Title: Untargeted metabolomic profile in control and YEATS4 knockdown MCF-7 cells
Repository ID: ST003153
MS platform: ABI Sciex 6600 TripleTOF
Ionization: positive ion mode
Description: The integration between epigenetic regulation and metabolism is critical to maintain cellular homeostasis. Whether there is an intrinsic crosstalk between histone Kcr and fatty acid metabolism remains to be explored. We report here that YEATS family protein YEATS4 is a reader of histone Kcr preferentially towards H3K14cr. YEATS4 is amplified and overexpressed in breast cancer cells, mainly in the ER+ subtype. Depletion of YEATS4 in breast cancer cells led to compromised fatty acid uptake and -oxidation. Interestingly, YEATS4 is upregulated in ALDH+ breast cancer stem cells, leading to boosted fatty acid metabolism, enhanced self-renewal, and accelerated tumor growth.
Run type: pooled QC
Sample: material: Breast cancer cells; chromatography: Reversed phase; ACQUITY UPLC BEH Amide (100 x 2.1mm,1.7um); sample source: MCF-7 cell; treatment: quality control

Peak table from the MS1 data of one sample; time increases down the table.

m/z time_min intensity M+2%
286.284 0.57 9.0e3 -
250.997 0.57 8.3e3 -
265.014 0.57 6.9e3 -
371.330 0.57 3.3e3 -
538.185 0.57 3.2e3 -
314.318 0.57 3.1e3 -
223.983 0.57 1.9e3 -
247.101 0.57 1.7e3 -
111.059 0.57 1.6e3 -
516.317 0.58 8.9e3 -
107.088 0.58 2.6e3 -
91.057 0.58 2.1e3 -
200.059 0.58 1.7e3 -
129.058 0.58 1.7e3 -
211.176 0.59 1.5e4 -
207.165 0.59 1.4e4 -
180.107 0.59 1.3e4 -
905.512 0.59 9.6e3 -
193.165 0.59 9.3e3 -
536.186 0.59 8.4e3 -
105.072 0.59 8.3e3 -
610.207 0.59 5.5e3 -
175.153 0.59 5.3e3 -
556.553 0.59 3.4e3 -
144.085 0.59 2.9e3 -
127.043 0.59 2.3e3 -
95.088 0.59 1.9e3 -
409.178 0.59 1.7e3 -
924.578 0.61 9.2e3 -
871.588 0.61 8.3e3 28
865.539 0.61 6.8e3 -
940.573 0.61 5.2e3 -
897.605 0.61 4.8e3 -
922.564 0.61 4.0e3 -
938.557 0.61 3.1e3 -
919.587 0.61 2.9e3 -
383.273 0.61 2.6e3 -
696.538 0.61 2.6e3 -
539.296 0.61 2.0e3 -
413.323 0.61 1.9e3 -
900.569 0.61 1.6e3 -
847.582 0.62 8.4e3 -
862.595 0.62 8.1e3 -
864.607 0.62 7.1e3 -
122.099 0.62 6.2e3 -
238.187 0.62 6.2e3 -
829.572 0.62 4.0e3 -
827.554 0.62 3.5e3 -
379.334 0.62 3.5e3 -
384.110 0.62 2.7e3 -
902.586 0.62 2.5e3 -
842.539 0.62 2.3e3 -
904.604 0.62 1.8e3 -
324.301 0.62 1.8e3 -
367.334 0.63 1.5e4 -
649.546 0.63 1.4e4 -
836.579 0.63 1.3e4 -
894.584 0.63 9.5e3 -
876.578 0.63 8.4e3 -
956.627 0.63 5.2e3 -
834.565 0.63 2.0e3 -
483.270 0.63 1.6e3 -
812.578 0.64 1.1e4 -
353.318 0.64 1.1e4 -
590.450 0.64 1.1e4 -
327.301 0.64 9.9e3 -
817.531 0.64 8.2e3 -
815.517 0.64 7.8e3 -
814.593 0.64 6.3e3 -
801.536 0.64 6.1e3 -
831.532 0.64 6.0e3 -
852.563 0.64 5.9e3 -
351.302 0.64 4.7e3 -
621.514 0.64 3.3e3 -
475.298 0.64 2.6e3 -
833.541 0.64 2.5e3 -
349.285 0.64 2.3e3 -
855.589 0.64 1.9e3 -
797.565 0.65 1.3e4 -
777.538 0.65 1.2e4 -
227.172 0.65 1.2e4 -
155.111 0.65 1.1e4 -
109.104 0.65 9.7e3 -
251.195 0.65 8.5e3 -
773.564 0.65 8.1e3 -
299.270 0.65 7.7e3 -
779.550 0.65 5.4e3 -
209.161 0.65 5.3e3 -
788.574 0.65 5.2e3 -
767.519 0.65 4.4e3 -
784.545 0.65 3.9e3 -
755.551 0.65 3.6e3 -
184.066 0.65 3.2e3 -
781.568 0.65 2.7e3 -
127.115 0.65 2.6e3 -
753.534 0.65 2.3e3 -
329.018 0.65 1.9e3 -
265.262 0.65 1.9e3 -
102.935 0.65 1.8e3 -
883.612 0.65 1.7e3 -
